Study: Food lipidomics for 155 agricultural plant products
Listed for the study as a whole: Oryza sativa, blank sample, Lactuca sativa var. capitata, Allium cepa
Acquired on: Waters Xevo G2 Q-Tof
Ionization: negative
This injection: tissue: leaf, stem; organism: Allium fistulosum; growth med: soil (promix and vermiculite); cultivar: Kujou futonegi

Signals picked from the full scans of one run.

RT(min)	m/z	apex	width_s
12.15	107.0268	3.2e2	1
12.16	124.0528	2.7e2	2
12.17	195.8086	4.0e2	5
12.17	261.8917	2.4e2	3
12.19	485.2775	5.6e2	2
12.19	124.0366	2.1e2	1
12.19	670.4542	4.0e2	1
12.20	320.7159	5.6e2	1
12.20	697.4780	2.8e2	3
12.21	693.4505	6.1e2	2
12.21	322.7095	2.8e2	1
12.22	694.4458	5.8e2	2
12.22	113.0011	2.5e2	2
12.22	199.8071	2.0e2	2
12.23	318.7169	3.8e2	3
12.23	127.0509	3.1e2	2
12.23	159.9759	3.0e2	3
12.24	146.9665	2.6e2	3
12.24	231.9407	2.1e2	3
12.24	157.9312	2.4e2	4
12.25	320.7118	2.9e2	2
12.25	695.4703	5.7e2	3
12.25	672.4656	5.0e2	3
12.25	485.2833	2.2e2	3
12.26	221.8409	2.5e2	2
12.26	428.6336	2.0e2	3
12.27	322.7125	4.1e2	3
12.27	171.9474	2.0e2	2
12.28	142.8817	5.6e2	6
12.28	691.4281	3.7e2	3
12.28	791.4064	2.0e2	2
12.28	694.4529	2.0e2	3
12.29	195.8124	6.3e2	3
12.29	221.8450	2.6e2	2
12.29	159.9766	2.1e2	2
12.29	197.8031	4.3e2	2
12.29	106.0397	3.6e2	4
12.29	255.8177	2.9e2	3
12.29	144.8806	5.5e2	6
12.30	322.7180	4.9e2	3
12.32	696.4619	3.8e2	4
12.32	951.5207	3.1e2	2
12.32	197.8070	5.4e2	3
12.32	670.4543	2.2e2	3
12.33	693.4440	3.5e2	4
12.33	146.9625	2.3e2	2
12.33	697.4794	4.5e2	5
12.34	199.8000	2.9e2	3
12.34	142.8808	2.9e2	5
12.35	123.0559	3.7e2	3
12.35	937.5372	3.6e2	2
12.35	219.8417	4.9e2	1
12.36	698.4739	4.7e2	2
12.36	195.8142	2.9e2	1
12.36	320.7165	3.0e2	2
12.37	125.0380	2.5e2	2
12.37	130.0429	2.3e2	2
12.38	696.4706	3.4e2	1
12.38	187.9421	3.1e2	3
12.39	197.8061	3.7e2	3
12.39	146.9665	2.9e2	3
12.39	318.7159	2.3e2	3
12.39	691.4395	2.3e2	4
12.39	257.8195	3.7e2	1
12.39	231.9307	2.3e2	2
12.39	199.8053	4.7e2	2
12.40	697.4765	2.8e2	1
12.40	139.0052	3.2e2	3
12.40	938.5310	3.1e2	3
12.41	106.0418	3.3e2	2
12.41	669.4506	7.9e2	2
12.42	937.5242	4.3e2	2
12.42	157.9331	3.6e2	2
12.42	110.0379	2.7e2	2
12.42	159.9753	2.0e2	3
12.42	142.8819	4.5e2	3
12.42	123.0532	2.9e2	2
12.42	134.0353	2.4e2	3
12.43	322.7146	5.6e2	2
12.43	195.8094	3.3e2	6
12.43	696.4702	2.1e2	2
12.44	219.8457	6.0e2	2
12.44	124.0464	2.9e2	2
12.44	197.8122	3.9e2	2
12.44	124.0507	2.9e2	2
12.44	136.0464	2.2e2	1
12.45	199.8034	2.5e2	2
12.45	693.4554	4.7e2	2
12.46	197.8047	4.0e2	3
12.46	485.2808	3.1e2	1
12.47	322.7095	4.9e2	2
12.47	187.9429	4.2e2	5
12.47	127.0472	2.3e2	2
12.47	124.0480	2.2e2	1
12.47	320.7170	4.5e2	4
12.48	693.4489	4.6e2	1
12.48	123.0563	3.8e2	1
12.49	146.9612	3.8e2	1
12.50	694.4361	2.2e2	2
12.50	150.0699	3.5e2	2
12.50	157.9296	3.7e2	3
12.50	136.0506	2.8e2	3
12.51	322.7138	5.9e2	2
12.51	669.4429	5.5e2	5
12.51	697.4813	2.6e2	3
12.52	112.9976	2.4e2	1
12.52	123.0533	3.2e2	2
12.54	318.7195	2.2e2	3
12.54	937.5333	2.1e2	3
12.54	197.8058	3.8e2	2
12.54	124.0506	2.4e2	2
12.55	144.8787	4.4e2	4
12.55	101.9348	2.0e2	2
12.55	695.4571	8.2e2	3
12.55	693.4561	4.2e2	4
12.55	112.9975	3.4e2	2
12.55	938.5360	2.0e2	4
12.56	670.4556	5.1e2	1
12.56	691.4358	2.4e2	3
12.56	257.8216	3.1e2	2
12.56	187.9423	2.5e2	6
12.56	288.7556	2.1e2	2
12.56	673.4638	5.4e2	2
12.56	199.8058	3.6e2	2
12.57	142.8819	3.0e2	6
12.57	157.9339	2.3e2	2
12.57	127.0521	2.1e2	2
12.58	144.8865	3.0e2	2
12.58	142.8850	2.5e2	3
12.59	219.8439	5.8e2	1
12.59	324.7130	2.8e2	4
12.59	195.8127	2.6e2	4
12.60	106.0387	2.7e2	1
12.60	673.4927	2.4e2	3
12.61	146.9679	3.3e2	3
12.61	120.0559	2.5e2	5
12.61	174.9549	2.0e2	4
12.62	320.7132	4.9e2	6
12.62	124.0519	4.1e2	2
12.62	137.0384	2.6e2	1
12.64	123.0542	2.6e2	3
12.64	197.8063	2.3e2	7
12.64	201.9582	2.0e2	2
12.65	134.0342	2.4e2	3
12.65	691.4347	5.1e2	4
12.65	324.7077	4.1e2	3
12.65	101.9339	2.9e2	2
12.66	322.7135	4.8e2	4
12.66	320.7175	5.2e2	3
12.66	697.4923	4.2e2	2
12.66	789.3992	2.1e2	2
12.67	672.4637	5.0e2	6
12.67	672.4754	6.1e2	3
12.67	144.8819	4.5e2	3
12.67	162.8397	2.5e2	2
12.68	142.8810	3.6e2	3
12.68	324.7145	2.3e2	4
12.69	698.4757	5.0e2	2
12.70	221.8429	5.3e2	1
12.70	187.9403	3.8e2	3
12.70	195.8084	3.3e2	2
12.71	793.4323	2.6e2	3
12.72	697.4843	5.5e2	8
12.72	324.7105	3.0e2	3
12.72	318.7155	2.5e2	3
12.72	123.0572	2.2e2	2
12.72	148.0489	2.7e2	2
12.73	696.4730	6.0e2	4
12.73	691.4235	2.7e2	2
12.74	221.8403	3.9e2	2
12.74	128.0361	2.0e2	2
12.74	197.8108	2.5e2	2
12.75	160.8423	2.8e2	2
12.75	673.4861	2.5e2	5
12.75	158.9758	7.4e2	3
12.75	144.8784	5.0e2	2
12.75	182.8343	3.6e2	2
12.75	146.9630	2.2e2	1
12.76	187.9440	3.0e2	3
12.76	322.7167	3.9e2	3
12.77	694.4507	3.1e2	4
12.77	699.4952	2.6e2	4
12.77	144.8840	4.9e2	2
12.77	670.4439	4.0e2	4
12.77	169.8763	3.3e2	1
12.77	672.4717	6.8e2	2
12.77	261.8914	4.1e2	2
12.77	697.4696	3.6e2	3
12.77	263.8884	3.1e2	3
12.78	106.0405	3.7e2	3
12.78	231.9297	3.3e2	3
12.79	158.9781	4.8e2	1
12.79	257.8233	3.5e2	2
12.79	127.0506	3.4e2	2
12.79	694.4677	2.3e2	1
12.80	174.9569	4.5e2	4
12.80	691.4392	3.8e2	4
12.80	123.0587	2.9e2	3
12.80	303.9415	3.8e2	2
12.80	187.9437	3.8e2	3
12.80	189.8595	2.9e2	2
12.81	320.7160	6.3e2	4
12.81	324.7097	3.0e2	1
12.81	672.4650	2.8e2	2
12.81	137.0083	2.5e2	2
12.81	124.0512	4.3e2	1
12.81	162.8413	4.2e2	4
12.83	142.8823	2.6e2	4
12.83	693.4554	8.2e2	4
12.83	182.8371	3.9e2	2
12.84	144.8792	4.9e2	1
12.84	670.4557	4.4e2	4
12.84	691.4258	3.0e2	3
12.84	692.4426	2.6e2	2
12.84	130.0400	2.5e2	2
12.85	696.4775	4.0e2	3
12.85	672.4747	3.7e2	5
12.85	219.8487	6.5e2	2
12.85	673.4728	3.8e2	3
12.85	134.0342	2.2e2	2
12.85	142.8854	2.4e2	3
12.85	124.0476	2.0e2	2
12.86	697.4900	6.1e2	4
12.86	146.9682	2.3e2	2
12.87	144.8814	3.2e2	4
12.87	694.4599	3.0e2	2
12.87	106.0400	2.2e2	2
12.88	124.0550	3.7e2	3
12.88	100.9328	5.4e2	3
12.89	324.7167	4.2e2	2
12.89	699.5041	4.2e2	3
12.89	160.8416	3.8e2	2
12.89	142.8822	2.7e2	3
12.89	134.0374	2.7e2	1
12.91	693.4578	3.6e2	2
12.91	321.9045	2.2e2	2
12.91	112.9995	1.9e2	3
12.91	318.9292	3.6e2	3
12.91	189.8590	2.5e2	1
12.92	320.7165	5.8e2	9
12.92	691.4382	3.0e2	2
12.92	669.4609	6.2e2	2
12.92	261.8933	3.7e2	2
12.92	106.0427	2.6e2	2
12.92	324.7123	3.4e2	1
12.92	219.8504	2.5e2	3
12.92	146.9610	2.3e2	2
12.93	697.4770	3.5e2	3
12.93	698.4793	3.1e2	2
12.94	128.8799	2.1e2	2
12.95	187.8657	3.0e2	3
12.95	672.4633	4.4e2	5
12.96	672.4740	2.7e2	2
12.97	693.4335	5.6e2	3
12.97	146.9656	4.7e2	6
12.97	673.4833	2.3e2	2
12.97	180.9027	2.2e2	3
12.97	673.4669	6.1e2	2
12.97	669.4502	5.3e2	5
12.97	696.4630	2.8e2	2
12.97	188.9714	2.5e2	6
12.98	691.4269	2.1e2	4
12.99	160.8391	6.4e2	3
12.99	146.9631	2.9e2	6
13.00	130.9647	3.9e2	5
13.00	182.8387	3.5e2	2
13.00	322.7153	5.2e2	11
13.00	187.8600	3.8e2	4
13.01	127.0492	5.2e2	3
13.01	137.0081	2.6e2	2
13.01	134.8647	2.2e2	5
13.02	221.8417	3.4e2	3
13.02	144.8815	3.9e2	4
13.03	169.8786	3.4e2	2
13.03	210.9530	2.5e2	2
13.03	696.4739	2.3e2	3
13.03	670.4607	2.0e2	2
13.03	162.8408	4.2e2	3
13.03	142.8853	2.0e2	4
13.04	102.9514	3.2e2	3
13.04	146.9365	2.4e2	2
13.04	189.8581	2.0e2	3
13.04	672.4555	2.6e2	4
13.05	210.9465	2.6e2	2
13.05	318.9351	2.5e2	3
13.06	160.8426	3.7e2	2
13.06	324.7171	3.0e2	2
13.06	695.4749	5.6e2	2
13.06	221.8425	2.0e2	2
13.07	106.0417	2.9e2	3
13.07	276.7370	2.1e2	2
13.08	219.8436	3.6e2	1
13.08	693.4430	2.2e2	2
13.08	320.7192	3.0e2	2
13.09	160.8382	3.1e2	3
13.09	137.0066	2.7e2	3
13.09	142.8804	2.3e2	8
13.10	189.8593	2.4e2	1
13.10	146.9662	3.1e2	3
13.11	669.4539	4.8e2	3
13.11	320.7138	4.6e2	5
13.11	304.9162	7.0e2	2
13.11	695.4593	5.9e2	3
13.11	693.4583	3.1e2	3
13.11	691.4457	2.5e2	1
13.11	141.8654	2.2e2	2
13.12	162.8404	2.9e2	1
13.12	182.8414	2.0e2	2
13.12	136.8632	1.9e2	4
13.13	322.7153	5.2e2	7
13.13	671.4655	3.5e2	3
13.13	137.0101	3.7e2	2
13.13	134.8609	7.0e2	1
13.13	670.4656	2.0e2	2
13.14	162.8369	4.8e2	2
13.15	219.8421	4.0e2	2
13.15	187.8645	6.1e2	1
13.15	322.7116	3.9e2	2
13.15	182.8351	2.4e2	3
13.16	146.9632	3.7e2	1
13.18	221.8374	2.8e2	2
13.18	695.4691	2.5e2	2
13.19	144.8785	5.1e2	2
13.19	203.9359	2.2e2	3
13.20	695.4574	4.7e2	2
13.20	106.0417	2.6e2	8
13.21	137.0092	2.2e2	3
13.21	136.8648	3.2e2	3
13.21	142.8841	2.8e2	2
13.22	109.0384	7.3e2	5
13.22	189.8540	2.2e2	3
13.23	221.8417	2.3e2	4
13.23	168.9070	2.0e2	2
13.24	232.7613	2.7e2	2
13.24	146.9635	2.5e2	4
13.25	109.0409	7.4e2	4
13.25	210.9509	4.6e2	5
13.25	306.9382	2.4e2	3
13.26	136.8607	3.2e2	3
13.27	174.9516	6.3e2	2
13.28	137.0066	4.0e2	2
13.29	210.9494	5.3e2	3
13.29	341.0412	3.4e2	1
13.29	320.7145	3.2e2	2
13.29	695.4719	2.7e2	2
13.30	206.9737	2.4e2	4
13.30	322.7122	4.4e2	2
13.30	203.9411	3.6e2	3
13.30	210.9001	2.6e2	2
13.31	162.8404	4.1e2	5
13.31	206.9694	2.6e2	3
13.32	232.7648	3.8e2	3
13.32	174.9539	3.1e2	2
13.33	106.0392	2.8e2	3
13.33	184.9171	2.8e2	2
13.33	166.9065	2.4e2	2
13.33	125.8711	1.9e2	2
13.33	180.8395	7.4e2	5
13.33	210.8938	2.6e2	2
13.34	210.9485	5.2e2	2
13.35	219.8410	5.0e2	2
13.35	168.9049	3.4e2	2
13.35	278.7393	4.0e2	2
13.36	136.8615	4.5e2	5
13.37	160.8455	3.8e2	2
13.37	205.9387	3.0e2	4
13.38	203.9362	4.0e2	3
13.38	228.9722	2.3e2	3
13.38	137.0095	2.3e2	2
13.38	166.9051	2.9e2	1
13.39	123.0559	2.9e2	1
13.39	106.0408	2.5e2	3
13.40	124.0526	3.0e2	2
13.40	230.7604	3.4e2	2
13.41	219.8469	2.6e2	3
13.42	234.7616	2.9e2	2
13.42	695.4741	2.2e2	3
13.43	205.9330	1.9e2	2
13.43	234.7665	3.0e2	2
13.44	276.7417	4.8e2	7
13.44	136.8604	3.6e2	4
13.44	123.0542	2.7e2	4
13.44	671.4593	2.2e2	2
13.45	341.0456	4.0e2	1
13.45	219.8429	3.7e2	2
13.45	278.7357	2.6e2	1
13.46	160.8432	2.4e2	3
13.46	210.9521	6.3e2	1
13.46	232.7642	4.8e2	10
13.46	252.9977	2.4e2	3
13.46	106.0432	3.6e2	2
13.46	142.8774	2.2e2	3
13.47	278.7451	3.0e2	2
13.48	168.9066	3.5e2	2
13.48	695.4557	3.0e2	2
13.48	320.7196	2.6e2	3
13.48	144.8802	2.5e2	4
13.48	256.9577	2.4e2	3
13.48	234.7605	4.5e2	2
13.48	230.7681	2.4e2	3
